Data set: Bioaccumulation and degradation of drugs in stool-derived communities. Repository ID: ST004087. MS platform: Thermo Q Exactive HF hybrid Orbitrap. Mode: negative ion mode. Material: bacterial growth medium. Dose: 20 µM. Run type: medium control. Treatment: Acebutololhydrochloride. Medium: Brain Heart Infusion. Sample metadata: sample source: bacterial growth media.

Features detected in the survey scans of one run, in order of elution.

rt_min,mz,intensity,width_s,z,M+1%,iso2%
2.74,267.072,2.3e5,7,-,-,-
2.74,499.253,2.3e5,2,-,-,-
2.74,330.094,2.3e5,2,-,-,-
2.74,295.006,2.2e5,2,-,-,-
2.74,355.162,2.0e5,3,-,-,-
2.74,530.247,1.9e5,5,-,-,-
2.74,420.199,1.9e5,4,-,-,-
2.74,352.064,1.8e5,2,-,-,-
2.74,165.002,1.7e5,3,-,-,-
2.74,91.049,1.6e5,2,-,-,-
2.74,494.199,1.5e5,2,-,-,-
2.74,404.168,1.4e5,5,-,-,-
2.74,440.189,1.3e5,2,-,-,-
2.75,413.070,1.3e6,2,1,11,-
2.75,308.126,8.1e5,2,1,14,-
2.75,317.098,6.7e5,3,-,-,-
2.75,374.119,3.4e5,2,-,-,-
2.75,478.191,3.3e5,3,-,-,-
2.75,160.061,3.0e5,3,-,-,-
2.75,296.102,2.9e5,2,-,-,-
2.75,476.215,2.6e5,3,-,-,-
2.75,625.332,2.4e5,2,-,-,-
2.75,566.752,2.3e5,2,-,-,-
2.75,386.059,2.1e5,2,-,-,-
2.75,360.051,1.8e5,2,-,-,-
2.75,422.070,1.6e5,2,-,-,-
2.75,323.121,1.5e5,2,-,-,-
2.75,456.174,1.5e5,2,-,-,-
2.75,300.120,1.5e5,4,-,-,-
2.75,405.200,1.4e5,3,-,-,-
2.75,262.087,1.3e5,2,-,-,-
2.75,210.088,1.3e6,2,1,9,-
2.75,560.258,5.5e5,2,-,-,-
2.75,261.099,2.2e5,2,-,-,-
2.75,541.263,2.1e5,2,-,-,-
2.75,324.120,2.0e5,2,-,-,-
2.75,197.012,2.0e5,2,-,-,-
2.75,351.141,2.0e5,2,-,-,-
2.75,657.322,2.0e5,2,-,-,-
2.75,252.018,1.3e5,6,-,-,-
2.76,209.066,1.1e6,3,-,-,-
2.76,685.320,9.1e5,3,2,75,-
2.76,341.109,5.1e5,2,-,-,-
2.76,216.099,2.6e5,5,-,-,-
2.76,355.235,1.9e5,4,-,-,-
2.76,632.206,1.6e5,2,-,-,-
2.76,445.158,1.5e5,3,-,-,-
2.76,190.928,1.3e5,5,-,-,-
2.77,210.991,1.4e6,2,-,-,-
2.77,746.357,5.3e5,3,1,43,-
2.77,444.210,4.1e5,4,1,19,-
2.77,506.274,3.4e5,2,-,-,-
2.77,583.201,2.4e5,2,-,-,-
2.77,420.236,2.3e5,3,-,-,-
2.77,307.115,2.1e5,3,-,-,-
2.77,473.153,1.4e5,2,-,-,-
2.77,325.017,1.3e5,3,-,-,-
2.78,116.071,1.6e6,12,-,-,-
2.78,284.137,1.1e6,2,-,-,-
2.78,166.034,5.4e5,2,-,-,-
2.78,251.079,5.4e5,2,-,-,-
2.78,270.121,5.3e5,2,-,-,-
2.78,430.194,4.1e5,5,-,-,-
2.78,407.168,3.8e5,7,-,-,-
2.78,500.237,3.7e5,3,1,28,-
2.78,224.077,2.8e5,3,-,-,-
2.78,645.312,1.7e5,3,-,-,-
2.78,459.172,1.5e5,2,-,-,-
2.78,224.023,6.8e5,3,-,-,-
2.78,428.215,6.5e5,2,1,21,-
2.78,338.184,6.3e5,2,-,-,-
2.78,320.173,5.5e5,2,-,-,-
2.78,691.235,4.1e5,2,-,-,-
2.78,572.115,3.9e5,2,-,-,-
2.78,385.257,3.4e5,2,-,-,-
2.78,452.179,2.3e5,2,-,-,-
2.78,168.981,2.2e5,2,-,-,-
2.78,421.246,1.9e5,2,-,-,-
2.79,517.214,1.3e6,2,1,26,-
2.79,229.083,1.1e6,2,-,-,-
2.79,504.148,1.0e6,4,-,-,-
2.79,387.189,8.0e5,3,1,20,-
2.79,263.071,4.4e5,3,-,-,-
2.79,402.165,3.1e5,2,-,-,-
2.79,264.109,2.3e5,5,-,-,-
2.79,75.525,1.5e5,2,-,-,-
2.79,124.040,1.5e5,8,-,-,-
2.79,75.526,1.4e5,2,-,-,-
2.80,201.088,1.5e6,2,-,-,-
2.80,188.104,6.3e5,2,-,-,-
2.80,431.179,6.3e5,4,1,23,-
2.80,549.088,4.5e5,2,-,-,-
2.80,353.183,3.4e5,2,-,-,-
2.80,362.144,3.2e5,2,-,-,-
2.80,513.232,3.2e5,2,-,-,-
2.80,216.051,3.2e5,3,-,-,-
2.80,303.083,2.8e5,2,-,-,-
2.80,444.174,2.6e5,2,-,-,-
2.80,327.168,2.0e5,2,-,-,-
2.80,525.197,2.0e5,2,-,-,-
2.80,571.274,1.8e5,2,-,-,-
2.80,381.153,1.6e5,2,-,-,-
2.80,379.136,1.5e5,2,-,-,-
2.80,373.173,1.4e6,5,-,-,-
2.80,253.131,1.3e6,2,-,-,-
2.80,290.136,1.0e6,2,-,-,-
2.80,304.152,9.7e5,2,-,-,-
2.80,72.008,8.0e5,2,-,-,-
2.80,429.199,6.0e5,2,-,-,-
2.80,180.981,5.9e5,3,-,-,-
2.80,238.987,5.3e5,2,-,-,-
2.80,287.136,4.3e5,3,-,-,-
2.80,369.043,4.2e5,2,-,-,-
2.80,447.210,3.3e5,3,-,-,-
2.80,180.077,3.3e5,2,-,-,-
2.80,105.031,3.1e5,2,-,-,-
2.80,325.053,3.0e5,2,-,-,-
2.80,331.178,3.0e5,2,-,-,-
2.80,406.183,2.9e5,3,-,-,-
2.80,435.236,2.9e5,2,-,-,-
2.80,335.146,2.7e5,3,-,-,-
2.80,278.125,2.7e5,4,-,-,-
2.80,361.173,2.6e5,2,-,-,-
2.80,284.099,2.4e5,2,-,-,-
2.80,185.006,1.9e5,2,-,-,-
2.81,403.149,1.2e6,2,-,-,-
2.81,546.735,8.6e5,2,2,40,-
2.81,389.168,7.2e5,4,-,-,-
2.81,586.285,5.6e5,3,-,-,-
2.81,604.248,4.8e5,2,-,-,-
2.81,399.054,4.1e5,2,-,-,-
2.81,502.216,4.1e5,3,-,-,-
2.81,182.996,4.1e5,3,-,-,-
2.81,287.192,3.0e5,5,-,-,-
2.81,474.221,3.0e5,5,-,-,-
2.81,658.307,2.3e5,4,-,-,-
2.81,357.226,2.2e5,5,-,-,-
2.81,404.187,2.1e5,5,-,-,-
2.81,505.151,1.9e5,5,-,-,-
2.81,546.242,1.8e5,3,-,-,-
2.81,306.083,1.6e5,3,-,-,-
2.82,195.992,9.0e5,2,-,-,-
2.82,246.109,7.5e5,3,-,-,-
2.82,129.019,6.1e5,6,-,-,-
2.82,85.028,6.0e5,5,-,-,-
2.82,191.036,5.3e5,5,-,-,-
2.82,629.309,5.3e5,2,-,-,-
2.82,297.086,5.2e5,2,-,-,-
2.82,88.987,4.4e5,3,-,-,-
2.82,383.114,4.4e5,2,-,-,-
2.82,365.157,4.0e5,3,-,-,-
2.82,132.042,3.5e5,2,-,-,-
2.82,262.057,3.4e5,3,-,-,-
2.82,445.194,3.3e5,3,-,-,-
2.82,211.001,2.7e5,2,-,-,-
2.82,433.242,2.6e5,2,-,-,-
2.82,261.073,2.4e5,2,-,-,-
2.82,364.119,2.4e5,2,-,-,-
2.82,573.254,2.3e5,2,-,-,-
2.82,529.264,2.2e5,3,-,-,-
2.82,561.259,2.0e5,5,-,-,-
2.82,490.216,1.7e5,5,-,-,-
2.82,268.050,1.6e5,2,-,-,-
2.82,207.051,1.4e5,10,-,-,-
2.82,138.984,1.1e6,2,-,-,-
2.82,220.082,1.0e6,2,-,-,-
2.82,147.042,1.0e6,2,-,-,-
2.82,183.970,9.2e5,2,-,-,-
2.82,293.099,5.9e5,2,-,-,-
2.82,201.981,5.8e5,2,-,-,-
2.82,146.542,5.7e5,2,-,-,-
2.82,279.018,5.3e5,2,-,-,-
2.82,145.551,5.1e5,2,-,-,-
2.82,95.024,4.2e5,3,-,-,-
2.82,393.994,3.7e5,2,-,-,-
2.82,676.307,3.6e5,2,-,-,-
2.82,345.050,3.3e5,3,-,-,-
2.82,94.994,2.9e5,3,-,-,-
2.82,61.987,2.6e5,13,-,-,-
2.82,405.071,2.3e5,2,-,-,-
2.82,391.184,2.0e5,3,-,-,-
2.82,71.013,1.8e5,4,-,-,-
2.82,104.935,1.3e5,3,-,-,-
2.83,280.104,1.2e6,4,1,17,-
2.83,417.163,8.5e5,2,1,22,-
2.83,315.081,8.0e5,2,-,-,-
2.83,374.169,7.3e5,2,-,-,-
2.83,419.131,5.1e5,2,-,-,-
2.83,258.110,4.9e5,3,-,-,-
2.83,602.196,4.8e5,2,-,-,-
2.83,345.142,3.9e5,6,-,-,-
2.83,443.080,3.5e5,2,-,-,-
2.83,253.014,3.3e5,2,-,-,-
2.83,260.039,3.0e5,2,-,-,-
2.83,198.991,3.0e5,2,-,-,-
2.83,459.138,2.7e5,2,-,-,-
2.83,446.169,2.7e5,2,-,-,-
2.83,406.220,1.9e5,2,-,-,-
2.84,174.088,1.3e6,2,-,-,-
2.84,456.210,6.8e5,2,-,-,-
2.84,193.035,6.5e5,5,-,-,-
2.84,131.082,5.5e5,2,-,-,-
2.84,337.126,4.9e5,3,-,-,-
2.84,289.068,4.7e5,2,-,-,-
2.84,543.243,2.0e5,2,-,-,-
2.84,115.039,1.4e5,8,-,-,-
2.84,105.018,1.3e5,3,-,-,-
2.85,318.131,1.4e6,3,1,12,-
2.85,393.153,1.0e6,3,-,-,-
2.85,202.083,7.7e5,2,-,-,-
2.85,343.210,7.0e5,2,-,-,-
2.85,324.168,6.4e5,1,-,-,-
2.85,329.220,4.8e5,5,-,-,-
2.85,291.120,2.0e5,3,-,-,-
2.85,688.316,1.8e5,2,-,-,-
2.85,190.035,1.7e5,5,-,-,-
2.85,523.325,1.3e6,3,1,25,-
2.85,315.204,9.6e5,3,-,-,-
2.85,171.006,7.6e5,2,-,-,-
2.85,276.120,7.0e5,3,1,9,-
2.85,308.099,5.4e5,3,-,-,-
2.85,293.049,5.0e5,2,-,-,-
2.85,235.076,4.1e5,2,-,-,-
2.85,343.235,3.1e5,3,-,-,-
2.85,173.926,2.9e5,3,-,-,-
2.85,423.152,2.8e5,2,-,-,-
2.85,401.215,2.3e5,2,-,-,-
2.85,500.285,1.7e5,2,-,-,-
2.85,711.406,1.7e5,3,-,-,-
2.85,518.211,1.7e5,4,-,-,-
2.86,210.991,1.3e6,2,-,-,-
2.86,346.056,8.2e5,2,1,12,-
2.86,511.098,5.6e5,1,-,-,-
2.86,701.274,5.5e5,1,-,-,-
2.86,385.173,4.4e5,2,-,-,-
2.86,601.211,2.2e5,2,-,-,-
2.86,504.232,2.1e5,3,-,-,-
2.86,415.184,1.8e5,2,-,-,-
2.87,341.109,1.4e6,2,1,14,-
2.87,377.086,1.2e6,2,1,13,31
2.87,431.104,1.1e6,2,1,17,-
2.87,545.184,1.0e6,2,-,-,-
2.87,547.227,1.0e6,2,2,47,-
2.87,459.045,5.8e5,2,-,-,-
2.87,96.778,5.1e5,2,-,-,-
2.87,559.199,4.7e5,2,-,-,-
2.87,415.231,4.5e5,3,-,-,-
2.87,96.780,4.4e5,2,-,-,-
2.87,401.168,3.9e5,3,-,-,-
2.87,473.163,3.8e5,2,-,-,-
2.87,537.168,3.6e5,2,-,-,-
2.87,311.038,2.9e5,2,-,-,-
2.87,122.072,2.8e5,2,-,-,-
2.87,600.300,2.8e5,2,-,-,-
2.87,499.180,2.5e5,2,-,-,-
2.87,533.137,2.0e5,2,-,-,-
2.87,159.077,1.6e5,2,-,-,-
2.87,386.241,1.5e5,4,-,-,-
2.87,403.184,1.3e6,6,-,-,-
2.87,589.211,1.2e6,2,1,29,-
2.87,558.216,8.8e5,2,-,-,-
2.87,228.064,7.7e5,3,-,-,-
2.87,354.178,7.3e5,3,-,-,-
2.87,722.302,5.9e5,2,1,54,-
2.87,250.093,5.6e5,4,-,-,-
2.87,373.192,5.2e5,2,-,-,-
2.87,598.285,5.2e5,3,1,23,-
2.87,419.179,4.4e5,3,-,-,-
2.87,414.200,4.2e5,2,-,-,-
2.87,745.300,3.5e5,2,-,-,-
2.87,167.997,3.5e5,2,-,-,-
2.87,276.139,2.7e5,2,-,-,-
2.87,373.221,2.5e5,3,-,-,-
2.87,358.174,2.3e5,2,-,-,-
2.87,416.252,2.3e5,3,-,-,-
2.87,320.146,2.3e5,2,-,-,-
2.87,168.042,2.1e5,3,-,-,-
2.87,166.062,1.8e5,3,-,-,-
2.87,557.258,1.5e5,2,-,-,-
2.87,304.145,1.5e5,2,-,-,-
2.87,319.115,1.4e5,3,-,-,-
2.88,547.200,9.1e5,2,-,-,-
2.88,323.029,8.4e5,2,-,-,-
2.88,433.194,8.2e5,2,1,21,-
2.88,518.173,3.5e5,2,-,-,-
2.88,396.189,3.1e5,2,-,-,-
2.88,543.690,2.5e5,5,2,65,-
2.88,587.268,2.3e5,2,-,-,-
2.88,422.178,1.9e5,3,-,-,-
2.88,375.152,1.9e5,8,-,-,-
2.88,487.216,1.7e5,5,-,-,-
2.89,304.115,6.3e5,2,-,-,-
2.89,473.091,5.8e5,2,-,-,-
2.89,329.147,4.6e5,3,-,-,-
2.89,460.205,4.3e5,7,-,-,-
2.89,544.226,4.3e5,2,1,27,-
2.89,447.173,3.3e5,4,-,-,-
2.89,348.142,2.5e5,2,-,-,-
2.89,382.173,2.4e5,3,-,-,-
2.89,343.163,2.2e5,2,-,-,-
2.89,253.131,6.3e5,2,-,-,-
2.89,178.072,5.1e5,2,-,-,-
2.89,677.339,4.9e5,2,-,-,-
2.89,206.066,3.6e5,2,-,-,-
2.89,98.024,2.1e5,12,-,-,-
2.90,161.056,1.1e6,3,-,-,-
2.90,115.003,1.1e6,2,-,-,-
2.90,246.109,7.6e5,2,-,-,-
2.90,191.030,6.4e5,6,-,-,-
2.90,114.019,5.6e5,2,-,-,-
2.90,537.063,4.9e5,2,-,-,-
2.90,133.027,4.0e5,2,-,-,-
2.90,405.071,3.4e5,2,-,-,-
2.90,236.023,3.2e5,2,-,-,-
2.90,329.194,2.8e5,3,-,-,-
2.90,166.965,2.8e5,4,-,-,-
2.90,85.029,2.7e5,4,-,-,-
2.90,198.991,2.5e5,2,-,-,-
2.90,336.168,2.3e5,2,-,-,-
2.90,543.243,1.9e5,2,-,-,-
2.90,71.013,1.9e5,3,-,-,-
2.90,362.022,1.7e5,2,-,-,-
2.91,202.083,8.0e5,2,-,-,-
2.91,308.162,6.1e5,2,-,-,-
2.91,415.124,4.8e5,2,-,-,-
2.91,371.157,4.7e5,3,-,-,-
2.91,185.056,4.5e5,3,-,-,-
2.91,373.065,4.1e5,2,-,-,-
2.91,88.987,4.0e5,4,-,-,-
2.91,197.895,3.9e5,2,-,-,-
2.91,210.962,3.8e5,2,-,-,-
2.91,301.044,3.6e5,2,-,-,-
2.91,355.103,3.5e5,2,-,-,-
2.91,204.015,2.9e5,2,-,-,-
2.91,469.134,2.5e5,2,-,-,-
2.91,96.701,2.4e5,2,-,-,-
2.91,400.231,2.2e5,3,-,-,-
2.91,310.152,2.0e5,3,-,-,-
2.91,370.150,1.9e5,2,-,-,-
2.91,259.034,1.5e5,2,-,-,-
2.91,483.294,1.3e6,2,1,24,-
2.91,196.950,1.3e6,2,-,-,-
2.91,342.144,7.7e5,2,-,-,-
2.91,443.632,7.0e5,2,2,32,-
2.91,257.126,5.6e5,3,-,-,-
2.91,257.114,5.5e5,2,-,-,-
2.91,294.928,5.3e5,2,-,-,-
2.91,158.925,5.3e5,2,-,-,-
2.91,420.022,4.9e5,2,-,-,-
2.91,264.147,4.7e5,2,-,-,-
2.91,581.271,4.6e5,2,-,-,-
2.91,164.956,4.6e5,3,-,-,-
2.91,301.188,4.2e5,4,-,-,-
2.91,178.940,3.8e5,2,-,-,-
2.91,559.237,3.6e5,4,-,-,-
2.91,245.170,3.4e5,5,-,-,-
2.91,331.055,3.2e5,2,-,-,-
2.91,112.936,3.2e5,2,-,-,-
2.91,216.928,2.8e5,2,-,-,-
2.91,314.906,2.5e5,2,-,-,-
2.91,443.192,2.5e5,3,-,-,-
2.91,238.003,2.4e5,2,-,-,-
2.91,412.113,2.3e5,3,-,-,-
2.91,73.230,1.9e5,2,-,-,-
2.91,617.243,1.4e5,2,-,-,-
2.91,90.987,1.3e5,7,-,-,-
2.92,303.131,7.4e5,3,-,-,-
2.92,262.105,2.3e5,4,-,-,-
2.92,300.060,2.1e5,3,-,-,-
2.92,277.033,2.0e5,2,-,-,-
2.92,152.002,1.7e5,2,-,-,-
2.92,332.110,1.7e5,5,-,-,-
2.92,113.024,1.3e5,9,-,-,-
2.93,89.024,6.6e5,9,-,-,-
2.93,460.028,6.4e5,2,-,-,-
2.93,87.008,5.8e5,2,-,-,-
2.93,372.081,3.1e5,2,-,-,-
2.93,376.136,2.9e5,4,-,-,-
2.93,199.001,2.7e5,2,-,-,-
2.93,270.157,2.6e5,3,-,-,-
2.93,406.075,1.9e5,3,-,-,-
2.94,369.058,9.5e5,1,-,-,-
2.94,467.035,8.6e5,1,-,-,-
2.94,383.059,7.6e5,1,-,-,-
2.94,300.049,5.3e5,2,-,-,-
2.94,433.158,4.9e5,2,-,-,-
2.94,330.071,2.4e5,3,-,-,-
2.94,290.089,1.4e5,3,-,-,-
2.94,274.105,1.2e6,3,-,-,-
2.94,543.171,6.6e5,2,-,-,-
2.94,328.174,5.5e5,2,-,-,-
2.94,444.247,5.4e5,3,-,-,-
2.94,362.121,5.1e5,4,-,-,-
2.94,673.270,5.0e5,3,-,-,-
2.94,404.131,3.1e5,2,-,-,-
2.94,297.083,2.6e5,5,-,-,-
2.94,248.077,1.7e5,3,-,-,-
2.95,445.193,1.5e6,2,1,11,-
2.95,393.222,1.4e6,2,-,-,-
2.95,469.278,1.4e6,3,1,19,-
